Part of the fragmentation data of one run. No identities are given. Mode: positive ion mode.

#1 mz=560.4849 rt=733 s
strong (>30%): 308.1339 391.3037 409.3183 427.2745 542.2200 543.2715
medium (5-30%): 285.1828 306.1379 348.2020 364.2861 381.3377 383.1848 393.2866 401.2855 428.1814 428.3620 514.2181 544.3290

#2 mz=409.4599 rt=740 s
strong (>30%): 211.1394 269.1399
medium (5-30%): 212.1283 225.1038 251.1210 253.1486 265.1144 267.0535 270.1320 285.1015 307.1523 321.2159 391.2754 392.2190
weak (<5%): 175.1777 199.1127 281.1641 339.1796

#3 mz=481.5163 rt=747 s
strong (>30%): 355.1696
medium (5-30%): 356.1808 453.3518
weak (<5%): 357.2109 465.2961

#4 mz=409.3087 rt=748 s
strong (>30%): 211.1206 269.1448 281.1521 283.1398 295.1435 389.2882 391.2129
medium (5-30%): 171.1237 173.1035 183.0315 227.0877 251.1023 265.0934 267.0812 270.1599 321.1646 390.2778 392.1630

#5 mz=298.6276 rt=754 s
strong (>30%): 128.9906 145.0531 154.1784 172.9907 177.0226 179.9591 187.1153 195.1467 213.1156 219.1467 223.0843 242.1775 243.1780 255.2630 265.1999 279.0529 279.3405 280.9022

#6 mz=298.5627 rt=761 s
strong (>30%): 103.1016 145.0219 159.1452 194.9911 240.0531 268.1998 270.0872 281.1397 291.8663
medium (5-30%): 135.1470 137.1701 158.0533 197.1152 199.0527 223.0218 224.1470 261.1552 279.1242

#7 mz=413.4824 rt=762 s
strong (>30%): 272.9202 394.3585 395.2062
medium (5-30%): 213.2134 241.0617 258.9123 273.1422 281.0223 287.1039 289.0330 293.1169 301.0910 340.1658 355.2719 357.1236 384.3571 393.3382 396.3739

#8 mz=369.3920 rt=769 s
strong (>30%): 255.1419 309.1666 322.1456 323.2839 324.2773 351.2578 352.4313
medium (5-30%): 119.1070 173.1401 213.1065 227.1812 228.1571 269.1732 273.0960 327.0068 333.2300 346.6796 350.2101

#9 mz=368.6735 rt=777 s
strong (>30%): 177.1467 210.9937 227.2076 229.0463 253.1023 255.0693 256.1781 279.1095 307.2582 310.1158 321.1767 324.3114
medium (5-30%): 239.0627 243.0983 312.2408 322.1529 349.2310 350.1204

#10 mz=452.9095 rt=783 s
strong (>30%): 312.3683
medium (5-30%): 172.1873 295.1797 309.1493 310.3415 313.3498 314.3254 325.1338 411.1569 413.1989 432.0216
weak (<5%): 311.1074 410.2827 432.9991 433.1951 434.2122 435.3209 436.1217

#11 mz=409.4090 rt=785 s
strong (>30%): 267.1879 284.0720 285.1614 391.2128
medium (5-30%): 215.1423 227.0835 239.0796 249.0645 251.1254 253.0517 264.9878 269.2365 283.1468 289.1241 325.1605 351.2464 365.3237 392.2555

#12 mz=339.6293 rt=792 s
strong (>30%): 303.1746 321.2663
medium (5-30%): 143.1594 155.0943 157.0840 166.8971 191.1977 199.1169 209.0921 223.1221 237.1497 255.1756 259.1791 268.8956 270.1826 282.3359 320.1978 322.2629

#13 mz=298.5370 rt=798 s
strong (>30%): 105.1157 111.1159 153.0219 158.0659 165.1155 168.9283 185.0020 187.1466 199.1032 213.9282 225.1028 237.0532 255.0842 261.0844 271.1782 279.2430 279.7573 296.2406

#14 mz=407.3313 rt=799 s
strong (>30%): 255.1318 268.1924 283.0823 365.2669
medium (5-30%): 194.9813 209.0706 215.1117 225.1389 226.1310 227.0534 239.0715 247.1079 254.1567 265.1171 281.0886 282.1172 361.2104 366.2407

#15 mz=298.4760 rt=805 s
strong (>30%): 116.9593 129.0532 131.0529 159.1138 161.1811 184.9892 189.1010 205.1157 213.1707 214.1520 241.1263 251.2092 253.1466 278.2408 280.3360 281.0806
medium (5-30%): 172.0841 279.0585

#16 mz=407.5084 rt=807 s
strong (>30%): 212.1070 223.0862 254.0901 255.1678 263.0867 265.0571 268.1566 281.1336 282.0457 283.1353 361.2101 365.2366 389.2149
medium (5-30%): 213.1157 235.0754 239.1409 284.1272 363.0825

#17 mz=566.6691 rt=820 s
strong (>30%): 341.2994 387.2168 387.7187 388.2279
medium (5-30%): 254.0212 342.2682 359.0249 386.7351 388.7556 415.1714 507.2205 509.2020
weak (<5%): 355.2348 385.7593 386.2090 496.1784 510.1032 549.1564

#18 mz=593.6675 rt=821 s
strong (>30%): 313.0738 447.3361 463.2444
medium (5-30%): 313.9984 319.0659 409.2296 413.2694 433.2292 448.3139 461.1893 464.4021 533.3357 547.4288 571.7069 574.3218 574.7079 575.2207 577.2819

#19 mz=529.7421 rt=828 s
strong (>30%): 288.0218 313.0531 349.1442 371.0520 392.7408 400.1115 411.3183 482.3445 483.2319 485.1756 510.1534 510.6072
medium (5-30%): 217.8656 360.6782 446.5180 483.8990 507.6780 511.6036

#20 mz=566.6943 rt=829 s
strong (>30%): 551.3549
medium (5-30%): 313.2901 327.1858 357.2155 419.3564 437.3893 465.3505 493.3138 507.1328 511.3743 519.3575 521.3251 547.0801 547.4325 548.1492 548.4154 549.3390 550.3665

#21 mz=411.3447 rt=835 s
strong (>30%): 269.0996 285.1193 287.1415 341.2320 353.2757 393.2702
medium (5-30%): 159.1402 173.0999 191.0841 227.0963 245.0458 251.1355 267.1436 271.1494 284.2195 286.1409 313.2396 323.1833

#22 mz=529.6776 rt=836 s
strong (>30%): 360.3396
medium (5-30%): 214.9281 297.2615 349.0698 361.3810 391.1685 399.1180 447.2139 455.2959 473.3246 483.2980 484.3122 488.0377 492.4872 510.5103 511.3299 512.2280 513.3903

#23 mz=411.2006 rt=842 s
strong (>30%): 285.1506 339.1496
medium (5-30%): 163.1059 189.0820 217.1020 229.0816 267.1731 269.1882 283.1659 284.1309 286.1644 287.1494 297.1629 311.1155 321.1380 325.0981 391.2527 393.3010

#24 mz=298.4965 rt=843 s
strong (>30%): 135.1157 177.1156 209.1781 241.1780 251.2737
medium (5-30%): 147.1781 169.0530 184.9590 187.0546 199.0840 201.0526 203.0205 213.1463 220.2096 223.9590 247.1470 279.2757 281.1152

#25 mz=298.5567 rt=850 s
strong (>30%): 109.0529 126.9907 166.0827 209.9279 227.0215 255.1779 268.2522
medium (5-30%): 113.8891 256.2078 279.2079

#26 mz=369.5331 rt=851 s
strong (>30%): 111.0438 129.0389 227.1134 270.1799 323.2537 324.3175 351.2629
medium (5-30%): 147.0638 173.1300 199.1208 241.1951 255.1708 259.1337 269.3253 271.0713 273.1624 309.2519 333.2342

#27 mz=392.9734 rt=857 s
strong (>30%): 148.9925 279.0087 281.0858
medium (5-30%): 113.0792 150.0598 166.9769 259.8802 260.1586 267.0767 268.2314 375.2879
weak (<5%): 233.1072 261.0784 261.9211 264.9959 279.8333 291.1543 372.1162

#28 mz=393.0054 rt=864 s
strong (>30%): 149.0180 167.0156 265.1194 279.0206 373.2296 375.3520
medium (5-30%): 113.0704 150.0153 195.1413 249.0806 260.2638 260.9594 267.1007 268.1015 281.0973 321.2455 374.2749 376.3111

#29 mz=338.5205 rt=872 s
strong (>30%): 303.2710 321.2614
medium (5-30%): 111.0942 121.0754 135.1684 137.1365 163.1260 177.1509 182.0743 207.0951 209.2229 212.1289 219.2131 222.0275 282.2980 293.1464 296.3220 319.0894

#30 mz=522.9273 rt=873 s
strong (>30%): 270.3004 298.2912 299.2875
medium (5-30%): 271.3374 296.2957 351.2462 381.2525 391.2154 439.2090 449.1758 465.1373 465.4170 475.2238 477.2169 478.3208 479.3396 505.3633 506.4277

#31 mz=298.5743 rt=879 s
strong (>30%): 250.8408 281.3028
medium (5-30%): 100.0481 108.8961 154.9907 170.8652 219.2093 270.2382 273.1892 282.2072 292.1174
weak (<5%): 268.1734

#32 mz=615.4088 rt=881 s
strong (>30%): 357.0130 358.0028 359.0888 415.2151 557.4097 595.3225 597.3553 613.4141
medium (5-30%): 355.0737 356.0115 558.3899 567.3938 571.2629 578.3845 596.4086 596.9674 598.4109 611.3512

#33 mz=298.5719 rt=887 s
strong (>30%): 173.1776 279.2379 280.2955 296.2917
medium (5-30%): 215.0212 268.3339
weak (<5%): 256.0802

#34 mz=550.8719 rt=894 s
strong (>30%): 298.3411
medium (5-30%): 296.2706 299.3734 435.2054 465.1562 505.3194 517.3139 533.2631 535.3896
weak (<5%): 279.0663 297.3527 425.3226 461.3610 491.3789 506.3763 517.0242 520.4529 532.4603

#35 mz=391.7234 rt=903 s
strong (>30%): 173.0375 265.1010 266.1065 267.1461
medium (5-30%): 148.9878 161.1164 171.0960 211.0984 213.0942 223.0989 225.0783 231.2440 237.0788 251.0434 268.1391 279.1017 307.1295 321.1693

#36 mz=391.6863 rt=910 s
strong (>30%): 149.0296 173.0662 265.1534 266.1136 267.1225
medium (5-30%): 151.0998 175.1994 211.0319 227.1607 237.1377 248.1008 279.0596 303.1055 307.1634 321.1995 331.0476 332.0871 335.1710

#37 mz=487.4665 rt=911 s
strong (>30%): 229.0650 231.1526 264.0957 304.9995 305.2137 306.0992 315.1927 367.3351 394.4170 420.8007 429.1665 430.2156 441.2144 445.4023 469.2708 470.4003 471.2861 485.3856

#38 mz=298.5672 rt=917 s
strong (>30%): 142.0221 155.0842 239.2402 245.1780 270.3027
medium (5-30%): 240.0521
weak (<5%): 181.0742

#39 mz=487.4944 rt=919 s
strong (>30%): 247.1334 264.0970 305.0786 319.1031 415.2347 429.2810 443.3246 468.3133 469.2407 470.3974 471.3264 485.3829
medium (5-30%): 191.0915 315.1682 376.0864 422.7744 440.3295 441.3692

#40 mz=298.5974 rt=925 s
strong (>30%): 191.0840 199.0840
medium (5-30%): 268.1455

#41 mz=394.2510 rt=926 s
strong (>30%): 268.1470 269.1453
medium (5-30%): 199.0977 211.1425 251.1399 267.1514 270.1755 283.1980 309.1783 335.2090 336.2270
weak (<5%): 225.1319 249.1385 253.0912 265.1786 291.1767 323.1800 375.2843

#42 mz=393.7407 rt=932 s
strong (>30%): 268.1287 269.1381
medium (5-30%): 211.1352 251.0786 267.0912 335.3503 336.2309
weak (<5%): 171.1016 182.1416 199.0344 209.1918 227.1901 249.1220 253.1103 270.1352 283.2461 349.3035 375.3494

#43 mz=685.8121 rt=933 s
strong (>30%): 276.1150 377.3030 418.2717 471.1784 500.2717 513.2720 515.2719 600.1473 617.5536 642.2093 643.4592 664.1205 683.2211
medium (5-30%): 326.0216 477.2404 501.3355 587.3979 667.3032

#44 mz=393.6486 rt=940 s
strong (>30%): 268.1419 269.1404
medium (5-30%): 199.1107 211.0767 251.1416 253.0992 267.1416 309.1655 335.2339 375.2306 377.2401
weak (<5%): 223.1401 227.1132 270.1394 283.1824 291.1972 323.2168 336.2647

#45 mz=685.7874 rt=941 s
strong (>30%): 615.5433 640.2953 683.3837
medium (5-30%): 288.9280 354.9593 419.1841 429.3874 461.4030 476.2094 487.3610 491.2154 557.2287 603.5533 612.4283 616.3715 638.3919 666.4316 669.1434

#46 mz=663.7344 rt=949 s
strong (>30%): 549.2147 551.2681 552.2609 607.3014 608.2965
medium (5-30%): 336.1167 449.1920 495.2638 496.1867 543.3322 550.2222
weak (<5%): 337.1354 450.2213 497.1419 544.3853 553.2524 607.8749 609.3289

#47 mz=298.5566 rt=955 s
strong (>30%): 100.0844 158.0847 213.2095 242.1781 253.0570 295.9905
medium (5-30%): 112.9885 149.1779 252.8031 270.1605 270.3031

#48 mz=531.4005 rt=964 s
strong (>30%): 273.0865 349.1896 473.2521 485.2668 493.3696 494.3637 515.2085 529.3716
medium (5-30%): 245.1084 345.1497 359.1362 362.7926 417.2714 435.3915 451.2742 471.2876 487.2460 513.3282

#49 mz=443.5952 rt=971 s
strong (>30%): 261.1290 385.2513 397.2896 399.1649 425.2797 427.2666
medium (5-30%): 141.0695 217.1321 275.0770 285.1449 305.1530 323.2629 383.3818 384.3580 386.2571 387.2103 424.3364 426.3333

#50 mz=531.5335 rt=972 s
strong (>30%): 349.1303 362.9502 473.4052 485.2500 487.3595 493.3681 513.2302 515.2392 529.3380
medium (5-30%): 226.8179 451.3010 458.4122 471.3264 486.2598 494.4100 511.3571 512.3956 513.4626

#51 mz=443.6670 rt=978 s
strong (>30%): 217.0325 229.1448 259.2720 261.0447 261.9785 275.0290 279.1157 306.7434 329.1208 331.1638 367.3853 382.2046 385.2182 392.0534 397.0728 399.2607 425.3834 427.1716

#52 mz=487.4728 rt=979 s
strong (>30%): 264.1142 305.0619 315.0699 420.8638 429.1772 469.3152 471.3015 485.3346
medium (5-30%): 260.9230 273.1565 287.0869 331.1689 341.2047 401.2707 430.2469 439.6590 451.2096 468.9545

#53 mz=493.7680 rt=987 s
strong (>30%): 381.2575
medium (5-30%): 269.1063 382.2286
weak (<5%): 270.1320

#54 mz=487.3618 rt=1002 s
strong (>30%): 264.1672 305.0697 429.2313 441.1978 467.2884 485.3280
medium (5-30%): 217.0847 285.1907 315.0654 356.3947 359.2279 383.2950 443.2287 445.2166 468.2172 469.3365 470.3223 471.3331

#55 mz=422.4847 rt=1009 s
strong (>30%): 336.2371 337.2342
medium (5-30%): 134.1105 148.1021 322.2188 350.2609 351.2581 377.2365
weak (<5%): 195.0630 296.2701 321.0944 338.2982 376.8847 378.3211

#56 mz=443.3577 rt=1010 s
strong (>30%): 261.1196 311.2829 385.2292 399.1673 424.3814 425.2574 427.0912
medium (5-30%): 241.1398 258.8968 281.1589 283.3046 306.6840 317.1390 336.2719 383.3145 423.3925 426.3671 441.3113

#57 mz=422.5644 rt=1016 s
strong (>30%): 336.2463 337.2300
medium (5-30%): 134.1230 148.1189 195.1351 296.2925 321.0914 322.2676 350.2208 351.2468 377.2744
weak (<5%): 133.0956 146.9334 149.1398 239.1549 323.2279 350.3769 378.3301

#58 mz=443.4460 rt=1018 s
strong (>30%): 261.0399 367.2194 385.2227 386.2507 399.1617 423.3001
medium (5-30%): 143.1077 243.0856 271.0595 273.1508 311.2434 315.1098 345.0750 357.0978 369.2705 424.1826 425.0618 427.2448

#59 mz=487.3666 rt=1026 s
strong (>30%): 264.1047 305.1017 309.2762 426.3107 429.2240 430.2728 441.3179 442.2396 468.2952 469.2187 471.1855 471.4177 485.2997
medium (5-30%): 229.0435 244.0927 247.0659 427.2722 485.4491

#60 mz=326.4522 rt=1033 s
strong (>30%): 186.1944
medium (5-30%): 184.2069 187.2223
weak (<5%): 111.1434 128.0530 296.3037

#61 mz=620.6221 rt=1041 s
strong (>30%): 296.2765 420.5028 496.3596 499.3022 500.3149 508.3857 575.0440 575.9501 602.4446 618.4005
medium (5-30%): 308.3834 309.1711 437.2089 438.1640 509.5248 573.2482 594.2802 603.4758

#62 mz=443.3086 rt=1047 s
strong (>30%): 133.0964 260.9951 270.9652 302.1666 306.8503 323.2856 325.2959 328.1405 375.8819 384.4218 385.2965 395.3357 397.1184 399.2677 424.4622 427.2815 441.2404 441.4305

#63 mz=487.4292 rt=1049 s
strong (>30%): 145.1694 231.1410 264.1088 265.1528 303.0140 305.1096 375.1037 376.1418 429.2880 437.4468 441.1502 442.1743 443.1425 468.3285 469.2523 470.1875 471.2706 485.3815

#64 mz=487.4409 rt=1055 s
strong (>30%): 260.9883 263.9921 265.2131 305.1924 317.1122 352.8721 397.3410 418.9292 420.9238 426.7405 427.2897 429.3445 441.2411 443.1054 445.2048 468.3078 469.2704 471.2448

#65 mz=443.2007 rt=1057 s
strong (>30%): 259.1068 261.1004 306.8369 315.0731 357.1743 358.1360 367.3017 385.2000 386.3194 397.0537 397.4554 399.0940 403.1138 414.2547 415.1809 423.3277 426.1852 427.1874

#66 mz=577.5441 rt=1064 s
strong (>30%): 296.2896 560.5446 575.3419
medium (5-30%): 297.3038 314.3007 405.2279 447.3237 518.5006 529.8884 531.2262 533.3245 558.4400 559.3123 561.5743 569.7408
weak (<5%): 394.0957 504.5557 530.5778

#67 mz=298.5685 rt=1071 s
strong (>30%): 137.1781 166.9592 179.8654 184.9905 202.0186 212.0216 222.9938 237.0200 241.0531 241.2782 242.2096 256.9388 269.0532 279.2220 280.0046
medium (5-30%): 129.0531 243.1150 252.8032

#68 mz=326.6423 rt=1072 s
strong (>30%): 186.2276
medium (5-30%): 184.1963
weak (<5%): 241.9906 265.2542 267.0812 294.9902 296.2194 300.1779 302.7051 310.1949

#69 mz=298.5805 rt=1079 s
strong (>30%): 107.9903 133.1157 149.1776 219.2714 225.2406 233.9906 239.2405 251.0218 255.7361 268.9590 269.1505 271.0845 275.8008 276.9285 279.1228 280.0378 287.8685 293.0220

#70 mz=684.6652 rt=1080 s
strong (>30%): 666.6716 667.6078
medium (5-30%): 282.2798 355.0357 429.0464 430.0446 648.6079 649.6180
weak (<5%): 431.0317 630.5775 667.0659

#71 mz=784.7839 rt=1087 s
strong (>30%): 505.3380 527.3499 597.2706 598.2096 604.5533 618.5532 643.5128 726.4550 736.4574 743.4885 751.4526 762.7444 764.5632 764.7949 765.1354 767.1760 767.6095 782.3871

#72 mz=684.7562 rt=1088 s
strong (>30%): 666.6028 667.6077
medium (5-30%): 282.2318 429.0280 630.5737 648.6218 666.8375 668.6870
weak (<5%): 413.2372 430.0317 431.0943 649.6521 665.0594 667.8870

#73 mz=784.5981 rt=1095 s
strong (>30%): 511.2580 529.3248 692.0230 704.3403 705.4335 708.8662 736.4617 737.8050 739.4935 761.7860 766.4324 766.9727 767.6178
medium (5-30%): 439.3343 740.4905 746.5845 753.8654 766.6154

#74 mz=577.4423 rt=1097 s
strong (>30%): 176.9281 296.3232 405.1813 444.1468 445.3688 456.2327 496.3132 516.8972 529.5859 534.3696 554.8391 555.9202 557.2159 558.0197 558.3998 559.1265 560.3956 561.5277

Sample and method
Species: Fungi
Instrument: amaZon X
Preparation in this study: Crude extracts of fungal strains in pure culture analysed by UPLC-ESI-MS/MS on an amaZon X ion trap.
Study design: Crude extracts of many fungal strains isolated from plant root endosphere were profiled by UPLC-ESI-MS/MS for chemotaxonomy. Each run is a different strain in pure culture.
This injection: material: crude extract of pure fungal culture; method: UPLC-ESI-MS/MS, amaZon X; setting: root endosphere isolate
Title: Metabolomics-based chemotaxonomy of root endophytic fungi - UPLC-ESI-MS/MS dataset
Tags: Endophytes, Fungi
